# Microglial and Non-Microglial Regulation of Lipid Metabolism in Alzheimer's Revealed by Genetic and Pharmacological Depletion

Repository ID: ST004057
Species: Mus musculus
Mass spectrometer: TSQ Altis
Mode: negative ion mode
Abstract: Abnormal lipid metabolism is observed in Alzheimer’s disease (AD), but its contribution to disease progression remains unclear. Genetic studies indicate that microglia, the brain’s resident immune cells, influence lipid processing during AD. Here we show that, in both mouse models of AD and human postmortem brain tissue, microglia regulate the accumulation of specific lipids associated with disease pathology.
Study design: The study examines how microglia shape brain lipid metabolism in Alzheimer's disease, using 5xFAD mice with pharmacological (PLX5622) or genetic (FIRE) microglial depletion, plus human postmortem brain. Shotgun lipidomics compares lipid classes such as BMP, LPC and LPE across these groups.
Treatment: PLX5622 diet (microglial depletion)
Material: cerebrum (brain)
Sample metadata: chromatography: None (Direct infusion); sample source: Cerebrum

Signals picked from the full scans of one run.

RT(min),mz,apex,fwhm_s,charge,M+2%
0.03,565.2,1.4e4,5,-,-
0.03,780.7,1.4e4,36,-,-
0.03,605.3,1.4e4,4,1,-
0.03,773.5,1.1e4,5,-,-
0.05,829.7,2.2e4,35,-,-
0.05,906.5,2.0e4,35,-,-
0.05,993.5,1.8e4,5,-,-
0.05,706.2,1.4e4,33,-,-
0.05,896.3,1.3e4,5,-,-
0.05,895.2,1.0e4,6,-,-
0.05,503.2,8.7e3,4,-,-
0.05,581.2,7.8e3,3,-,-
0.05,623.3,5.8e3,34,-,-
0.07,994.4,1.8e4,4,-,-
0.07,738.3,1.5e4,32,-,-
0.07,765.3,1.4e4,32,-,-
0.07,515.2,1.1e4,4,-,-
0.07,575.1,1.1e4,33,-,-
0.07,627.1,7.9e3,6,-,-
0.07,960.2,7.4e3,6,-,-
0.07,622.8,5.1e3,35,-,-
0.08,748.6,3.5e4,35,-,-
0.08,789.7,2.9e4,31,-,-
0.08,679.4,2.6e4,31,-,-
0.08,729.4,2.3e4,30,-,-
0.08,725.0,2.0e4,34,-,-
0.08,701.2,2.0e4,32,-,-
0.08,618.4,1.9e4,33,-,-
0.08,819.2,1.9e4,32,-,-
0.08,751.5,1.8e4,31,-,-
0.08,661.1,1.4e4,5,1,-
0.08,961.4,1.3e4,34,-,-
0.08,540.2,1.2e4,36,-,-
0.08,888.0,1.1e4,42,-,-
0.08,530.1,1.1e4,33,-,-
0.08,955.7,1.0e4,3,-,-
0.08,561.2,1.0e4,37,-,-
0.08,704.2,9.8e3,34,-,-
0.08,573.3,9.6e3,3,-,-
0.08,512.6,9.5e3,4,-,-
0.08,547.2,7.9e3,7,-,-
0.08,567.7,7.4e3,32,-,-
0.08,560.3,7.3e3,33,-,-
0.08,567.0,6.4e3,4,-,-
0.10,758.7,2.7e4,31,-,-
0.10,911.2,1.8e4,34,-,-
0.10,591.7,1.8e4,35,-,-
0.10,987.2,1.8e4,32,-,-
0.10,641.6,1.8e4,32,1,-
0.10,741.0,1.7e4,31,-,-
0.10,902.7,1.7e4,32,-,-
0.10,599.0,1.6e4,37,-,-
0.10,833.8,1.6e4,34,-,-
0.10,825.5,1.5e4,35,1,-
0.10,716.3,1.5e4,31,-,-
0.10,992.3,1.4e4,33,-,-
0.10,700.2,1.3e4,33,-,-
0.10,997.1,1.3e4,30,-,-
0.10,581.6,1.3e4,30,-,-
0.10,563.2,1.3e4,34,-,-
0.10,980.0,1.3e4,33,-,-
0.10,555.2,1.3e4,32,-,-
0.10,510.3,1.2e4,31,-,-
0.10,602.0,1.0e4,33,-,-
0.10,587.8,9.7e3,31,-,-
0.10,909.8,9.7e3,31,-,-
0.10,956.3,9.5e3,39,-,-
0.10,543.4,9.1e3,33,-,-
0.10,882.0,8.9e3,32,-,-
0.10,802.7,7.9e3,34,-,-
0.10,526.4,6.4e3,4,-,-
0.12,541.3,9.9e3,35,-,-
0.12,544.3,6.9e3,36,-,-
0.57,986.7,4.7e4,35,-,-
0.57,920.7,3.3e4,34,-,-
0.57,926.5,1.5e4,33,-,-
0.57,914.2,1.2e4,35,-,-
0.57,714.5,6.6e3,33,-,-
0.58,538.2,1.4e4,32,-,-
0.58,777.1,1.3e4,3,-,-
0.58,542.7,9.3e3,31,-,-
0.58,524.8,7.7e3,31,-,-
0.58,548.5,7.6e3,31,-,-
0.60,807.2,1.5e4,39,-,-
0.60,951.0,1.4e4,4,-,-
0.60,546.1,1.3e4,31,-,-
0.60,576.8,1.3e4,10,-,-
0.60,997.4,1.1e4,5,-,-
0.60,636.9,1.1e4,4,-,-
0.60,736.7,9.2e3,39,-,-
0.60,661.7,9.0e3,4,-,-
0.60,824.8,8.9e3,4,-,-
0.60,503.7,8.0e3,31,-,-
0.60,501.4,5.9e3,33,-,-
0.60,557.9,5.5e3,32,-,-
0.60,757.1,4.6e3,6,-,-
0.62,859.7,1.3e4,38,-,-
0.62,751.1,1.3e4,34,-,-
0.62,606.8,1.3e4,6,-,-
0.62,631.4,1.2e4,11,-,-
0.62,932.0,1.0e4,6,-,-
0.62,667.8,1.0e4,33,-,-
0.62,782.8,9.7e3,3,-,-
0.62,606.0,7.7e3,5,-,-
0.62,993.9,7.1e3,8,-,-
0.62,761.8,7.0e3,7,-,-
0.62,582.3,6.7e3,4,-,-
0.62,512.9,6.3e3,5,-,-
0.62,541.8,4.7e3,34,-,-
0.62,648.0,3.9e3,8,-,-
0.64,775.3,2.1e4,14,-,-
0.64,905.1,1.9e4,42,-,-
0.64,705.2,1.4e4,5,-,-
0.64,764.9,1.1e4,7,-,-
0.64,509.8,9.7e3,6,-,-
0.64,623.0,8.6e3,8,-,-
0.64,819.9,8.1e3,7,-,-
0.64,574.1,6.9e3,5,-,-
0.64,628.8,4.8e3,8,-,-
0.65,608.1,1.8e4,4,-,-
0.65,678.9,1.2e4,6,-,-
0.65,612.9,1.1e4,7,-,-
0.65,812.1,1.0e4,5,-,-
0.65,510.8,1.0e4,34,-,-
0.65,914.6,1.0e4,7,-,-
0.65,598.9,9.9e3,4,-,-
0.65,534.1,9.3e3,5,-,-
0.65,562.2,8.2e3,8,-,-
0.65,609.9,8.0e3,9,-,-
0.65,936.9,7.1e3,6,-,-
0.67,700.7,1.6e4,4,-,-
0.67,839.8,1.5e4,3,-,-
0.67,520.9,1.0e4,8,-,-
0.67,977.5,9.6e3,4,-,-
0.67,546.8,9.5e3,6,-,-
0.67,940.9,8.3e3,5,-,-
0.67,508.0,8.1e3,8,-,-
0.67,673.0,7.5e3,5,-,-
0.67,665.7,6.9e3,5,-,-
0.67,522.9,6.3e3,9,-,-
0.67,957.0,5.8e3,4,-,-
0.67,651.3,4.0e3,5,-,-
0.69,986.2,1.6e4,9,-,-
0.69,742.7,1.5e4,3,-,-
0.69,757.5,1.4e4,8,-,-
0.69,666.9,1.2e4,5,-,-
0.69,525.1,1.1e4,6,-,-
0.69,911.5,1.0e4,8,-,-
0.69,945.0,9.1e3,9,-,-
0.69,972.3,8.5e3,4,-,-
0.69,664.0,8.0e3,7,-,-
0.69,735.8,7.7e3,8,-,-
0.69,627.9,5.7e3,7,-,-
0.70,905.9,1.7e4,5,-,-
0.70,771.0,1.2e4,9,1,-
0.70,712.3,9.5e3,10,-,-
0.70,555.7,7.9e3,6,-,-
0.70,677.0,6.6e3,11,-,-
0.72,810.9,1.6e4,8,-,-
0.72,904.3,1.6e4,12,-,-
0.72,893.1,1.5e4,5,-,-
0.72,717.0,1.4e4,7,1,-
0.72,668.4,1.4e4,5,-,-
0.72,812.3,1.3e4,4,-,-
0.72,578.8,1.2e4,6,-,-
0.72,845.1,1.1e4,3,-,-
0.72,557.2,1.1e4,5,-,-
0.72,697.1,1.1e4,8,-,-
0.72,830.1,1.1e4,11,-,-
0.72,755.0,1.0e4,8,-,-
0.72,984.8,9.5e3,8,-,-
0.72,620.1,9.0e3,5,-,-
0.72,962.3,7.1e3,9,-,-
0.72,934.2,6.5e3,4,-,-
0.72,540.0,5.7e3,8,-,-
0.72,759.6,5.0e3,5,-,-
0.74,885.3,3.9e4,6,-,-
0.74,701.1,1.8e4,10,-,-
0.74,694.7,1.5e4,6,-,-
0.74,805.0,1.2e4,11,-,-
0.74,567.2,1.2e4,6,-,-
0.74,991.9,1.1e4,11,-,-
0.74,788.0,1.1e4,9,-,-
0.74,604.1,1.1e4,9,-,-
0.74,554.0,1.1e4,45,-,-
0.74,902.6,1.0e4,7,-,-
0.74,535.9,9.2e3,10,-,-
0.74,598.2,8.5e3,6,-,-
0.74,650.0,6.4e3,6,-,-
0.75,748.9,1.5e4,7,-,-
0.75,704.5,1.5e4,5,-,-
0.75,608.3,1.2e4,6,-,-
0.75,518.4,1.1e4,6,-,-
0.75,624.7,1.1e4,4,-,-
0.75,609.2,1.1e4,5,-,-
0.75,698.9,1.0e4,6,-,-
0.75,642.7,9.5e3,6,-,-
0.75,782.7,9.3e3,9,-,-
0.75,881.1,8.9e3,7,-,-
0.75,751.1,8.4e3,7,-,-
